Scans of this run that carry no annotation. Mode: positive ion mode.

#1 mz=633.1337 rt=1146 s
m/z,RelativeIntensity %
115.9654,18
221.1467,19
221.1892,18
227.0529,18
273.1940,20
283.9472,22
285.9565,19
286.9975,18
289.1597,18
292.0268,21
299.9335,19
358.0756,19
387.1673,19
405.2766,19
458.2877,19
631.4353,100
631.5113,31
631.5492,33

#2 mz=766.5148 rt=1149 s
m/z,RelativeIntensity %
109.1037,34
120.9710,36
164.0083,91
206.1407,34
427.2650,32
441.2260,40
455.3138,32
603.5330,94
604.5434,42
625.5138,37
626.5037,36
626.5416,52
763.4802,34
763.5259,59
763.6895,56
764.0025,34
764.5046,100
764.8569,35

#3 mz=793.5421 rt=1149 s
m/z,RelativeIntensity %
129.9936,47
157.1274,48
164.9189,61
197.9839,48
242.8397,48
299.9506,47
330.0403,57
381.3029,86
407.2502,60
438.2667,54
501.1977,46
583.3562,52
707.3597,52
731.5925,55
735.5009,47
791.5081,89
791.5712,47
791.7070,100

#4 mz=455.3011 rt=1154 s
m/z,RelativeIntensity %
130.1599,67
173.0719,100
179.0565,67
219.0014,91
303.7274,72
304.9844,80
313.0388,73
320.3106,67
343.7846,70
345.9766,69
351.1606,88
357.9066,77
360.3282,73
413.2581,66
435.7958,97
452.3964,69
452.4283,81
453.3950,73

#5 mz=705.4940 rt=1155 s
m/z,RelativeIntensity %
119.1401,74
239.2247,76
268.2687,78
317.9922,76
355.2155,80
408.2036,89
440.0820,100
449.1981,76
461.3315,74
481.3467,89
546.3406,93
555.0706,83
563.4829,76
564.4964,74
644.9933,80
649.5611,76
701.9558,94
702.5125,85

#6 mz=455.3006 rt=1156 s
m/z,RelativeIntensity %
113.0495,56
151.1132,52
175.0148,58
236.0393,57
239.1657,51
245.9171,51
277.2521,52
305.8674,56
311.2026,62
312.8552,79
313.2003,52
317.9915,58
372.9385,61
390.2241,51
451.5247,71
452.2878,100
453.3283,56
453.4029,53

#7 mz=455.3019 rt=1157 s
m/z,RelativeIntensity %
123.1156,73
158.9614,70
173.0741,69
210.0338,82
230.1951,82
265.1409,68
299.2957,62
313.3092,59
315.1156,75
315.1566,69
320.8870,66
384.9727,63
397.3654,63
415.2946,62
416.3053,72
449.4922,68
452.9395,66
453.4126,100

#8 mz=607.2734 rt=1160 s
m/z,RelativeIntensity %
173.0779,100
174.0785,28
214.8556,20
371.1644,19
460.2163,20
473.2417,20
475.1948,18
501.3756,18
515.2374,17
531.5069,17
547.2667,63
547.3196,18
548.2780,64
569.3074,19
588.3663,18
603.4841,22
604.4077,36
604.6710,18

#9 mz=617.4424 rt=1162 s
m/z,RelativeIntensity %
93.8672,59
121.9525,71
173.0768,67
215.1420,71
225.0425,74
265.9488,70
272.9803,74
277.9389,67
307.1466,69
312.1799,75
441.2892,62
471.1646,62
474.3456,62
477.1849,60
478.1725,69
571.0433,67
602.5790,69
615.5598,100

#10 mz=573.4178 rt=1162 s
m/z,RelativeIntensity %
210.1382,88
239.2091,64
263.0906,75
291.2214,68
311.1117,77
314.9820,70
356.3002,71
421.2184,71
421.3001,64
427.9323,62
460.1391,77
488.3325,66
503.3082,71
528.9275,62
568.1929,62
571.2764,100
571.3751,98
571.4857,100

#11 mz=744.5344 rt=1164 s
m/z,RelativeIntensity %
70.0540,5
151.1472,5
247.2423,9
265.2527,6
293.1505,6
334.2085,6
339.2888,6
350.1912,6
351.1789,5
526.3487,6
570.5629,7
603.5347,100
604.5353,39
605.5350,8
741.3702,6
741.4493,6
742.7040,6
742.9807,7

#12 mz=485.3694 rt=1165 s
m/z,RelativeIntensity %
174.0761,66
193.1381,59
275.1386,69
288.1520,82
292.1120,89
313.1371,61
335.1735,74
364.2870,79
379.0330,61
418.2578,59
443.0010,100
447.0025,61
447.3139,67
447.3518,67
482.2530,74
482.7753,66
483.3121,69
483.3506,89

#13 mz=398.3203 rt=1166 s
m/z,RelativeIntensity %
145.1155,75
155.0831,77
158.0043,79
199.0664,66
217.9536,77
223.1442,82
225.1318,77
230.0050,67
266.9559,87
274.9798,69
297.1579,67
300.0677,100
315.1689,87
315.2077,67
335.3006,67
379.2495,75
379.3193,69
383.3188,75

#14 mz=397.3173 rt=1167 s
m/z,RelativeIntensity %
127.1074,100
140.0390,75
142.9393,65
179.9654,58
252.1835,65
258.8394,65
301.1342,55
315.1582,78
333.2698,95
337.1400,75
353.3414,90
379.2495,78
379.3232,73
394.3831,72
395.2377,55
395.2690,65

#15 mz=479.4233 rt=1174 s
m/z,RelativeIntensity %
130.0438,21
132.9907,27
225.1423,39
238.2155,24
256.2553,38
301.2171,24
302.2128,23
321.3298,30
334.3392,21
337.1512,21
421.3594,64
422.3711,27
439.1381,23
441.3001,49
461.4280,100
462.2460,25
462.4316,27
477.4144,30

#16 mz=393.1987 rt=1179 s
m/z,RelativeIntensity %
106.8783,92
112.1183,81
142.9396,87
153.9601,81
164.9089,77
173.0850,87
195.0572,79
205.0764,85
229.0224,74
276.9345,77
334.1978,79
348.2349,83
349.1864,68
352.1646,70
352.2878,100
379.4557,100
391.2083,81
391.2796,70

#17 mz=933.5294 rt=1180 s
m/z,RelativeIntensity %
123.1136,70
150.1239,61
238.1172,62
442.3013,72
497.2797,68
500.3870,69
501.2513,63
501.4034,77
517.4269,66
571.0856,70
655.3184,72
656.3284,86
681.3546,100
768.5074,62
834.6048,68
893.9907,66
914.8334,72
930.4407,65

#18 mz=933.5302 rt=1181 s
m/z,RelativeIntensity %
129.9872,34
157.0652,36
247.1236,39
268.0989,39
329.2419,93
347.1175,36
405.1324,45
473.1886,41
478.3987,36
491.1425,42
517.3795,39
520.3063,35
653.4164,36
655.3347,100
656.3554,61
681.3481,76
771.0518,35
865.4947,41

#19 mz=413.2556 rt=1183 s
m/z,RelativeIntensity %
123.0429,83
183.9554,68
189.0146,80
189.7944,65
283.1528,75
284.8064,66
301.1394,94
303.1443,63
316.1132,71
320.7055,85
345.9094,66
351.1525,74
391.1171,77
393.6721,66
410.4096,69
411.2264,100
411.3008,91
411.3316,69

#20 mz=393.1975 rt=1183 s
m/z,RelativeIntensity %
112.1477,51
149.0199,100
167.0318,93
211.0854,57
222.0722,51
226.9514,71
232.1989,57
250.3127,45
262.8934,46
315.1018,56
329.2374,59
365.2561,59
365.8764,55
373.3460,50
375.1712,51
386.7873,59
391.2383,90
391.3849,68

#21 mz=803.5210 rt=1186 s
m/z,RelativeIntensity %
189.0844,8
222.9684,6
223.0932,8
226.9530,8
236.9724,8
301.1372,11
331.9770,7
343.9789,6
409.2318,14
413.2652,100
414.2678,27
432.3438,7
433.1793,7
593.3198,7
635.4470,8
710.2039,9
747.5428,7
799.4556,7

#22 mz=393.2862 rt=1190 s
m/z,RelativeIntensity %
144.9503,70
158.9642,72
178.1784,73
202.8930,83
211.0595,72
249.0328,100
251.0661,70
256.8070,73
321.3691,82
322.3261,83
342.1218,72
353.0052,83
363.1975,82
363.3568,77
368.8601,75
382.1938,77
386.0559,77
391.2434,73

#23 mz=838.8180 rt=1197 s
m/z,RelativeIntensity %
158.9641,21
226.9518,100
283.0081,9
295.9662,10
341.0030,10
362.9258,26
430.9109,25
431.9140,15
442.3343,10
455.2690,11
465.2245,9
498.8982,13
499.9058,9
566.8786,33
634.8630,9
702.8633,24
703.8762,16
838.8213,12

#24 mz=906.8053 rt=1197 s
m/z,RelativeIntensity %
158.9638,18
191.8426,10
221.0912,9
226.9514,100
265.9601,9
294.9350,16
296.9656,8
298.0195,10
362.9271,15
430.9126,24
472.8935,8
498.8859,8
568.8942,9
634.8833,18
694.4172,8
702.8605,41
733.7900,8
770.8649,33

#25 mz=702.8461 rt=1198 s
m/z,RelativeIntensity %
158.9614,29
160.1881,7
191.9277,8
226.9512,100
227.9512,10
239.1589,7
242.1943,7
243.9290,8
294.9380,18
362.9276,28
389.3701,8
430.9088,64
431.9117,8
498.9010,25
566.8793,28
634.8845,10
699.6182,9
699.9658,7

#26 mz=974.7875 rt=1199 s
m/z,RelativeIntensity %
158.9644,14
226.9497,100
362.9229,11
363.9301,11
404.3784,14
430.9078,36
432.9148,9
433.0266,9
439.1493,8
498.9114,12
566.8978,10
634.8413,13
636.8773,11
702.8600,26
703.8364,8
793.3772,10
838.8326,15
946.7654,10

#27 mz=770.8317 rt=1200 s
m/z,RelativeIntensity %
123.1155,9
127.9704,9
158.9639,26
226.9509,100
227.9536,12
265.2411,9
362.9283,24
430.9118,26
431.9632,9
439.1538,9
498.8971,47
566.8873,25
604.5369,12
634.8735,15
739.3445,10
740.3549,8
766.5377,14
767.5493,12

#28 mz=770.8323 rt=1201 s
m/z,RelativeIntensity %
158.9637,12
226.9120,6
226.9493,100
227.9541,16
294.9398,6
362.9244,23
430.9130,28
498.8993,38
499.9009,7
566.8862,20
603.5697,8
604.5362,6
625.5334,10
626.5199,9
634.8719,12
701.1087,7
702.8646,11
768.5343,7

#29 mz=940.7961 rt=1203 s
m/z,RelativeIntensity %
226.9511,100
336.7851,11
345.0281,12
362.9231,54
425.4763,11
430.9173,56
432.9152,11
498.9040,19
566.8782,20
634.8745,20
635.8708,15
702.8495,14
702.8788,20
726.7322,13
838.8512,11
872.8408,24
873.3329,11
906.8313,12

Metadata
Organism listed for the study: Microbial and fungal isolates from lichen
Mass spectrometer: maXis
Sample: material: agar culture extract
Dataset: Lichen isolates
